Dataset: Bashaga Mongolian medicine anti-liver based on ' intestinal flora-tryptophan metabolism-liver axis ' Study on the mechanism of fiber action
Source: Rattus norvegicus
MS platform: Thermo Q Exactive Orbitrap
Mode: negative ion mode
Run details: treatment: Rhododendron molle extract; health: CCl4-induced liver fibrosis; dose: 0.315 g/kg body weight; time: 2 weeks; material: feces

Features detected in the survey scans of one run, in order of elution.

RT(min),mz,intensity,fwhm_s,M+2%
1.52,194.905,1.7e5,13,-
1.52,255.029,1.6e5,11,-
1.52,362.157,1.6e5,11,-
1.52,217.931,1.6e5,8,-
1.52,236.034,1.5e5,8,-
1.52,205.082,1.5e5,8,-
1.52,232.093,1.5e5,8,-
1.52,139.983,1.5e5,9,-
1.52,347.019,1.4e5,9,-
1.52,168.032,1.3e5,8,-
1.52,391.021,1.3e5,9,-
1.52,258.029,1.3e5,11,-
1.52,259.066,1.3e5,9,-
1.52,260.044,1.2e5,11,-
1.52,202.082,1.0e5,11,-
1.52,318.015,9.7e4,11,-
1.52,214.020,9.2e4,11,-
1.52,334.125,8.9e4,13,-
1.52,342.130,8.3e4,8,-
1.52,333.059,8.3e4,8,-
1.52,235.003,8.2e4,15,-
1.52,246.988,7.2e4,9,-
1.52,260.125,7.1e4,6,-
1.52,188.985,6.9e4,9,-
1.52,286.060,6.9e4,19,-
1.52,261.073,6.5e4,11,-
1.52,227.960,6.4e4,8,-
1.52,313.950,6.3e4,11,-
1.52,321.130,6.2e4,25,-
1.52,259.130,5.6e4,8,-
1.52,180.992,5.4e4,8,-
1.52,234.007,5.4e4,25,-
1.52,266.993,5.4e4,8,-
1.52,248.021,4.4e4,15,-
1.52,192.087,4.2e4,30,-
1.52,262.973,3.2e4,13,-
1.56,113.023,5.4e5,15,-
1.56,270.959,4.9e5,13,-
1.56,394.020,3.1e5,9,-
1.56,188.001,2.8e5,9,-
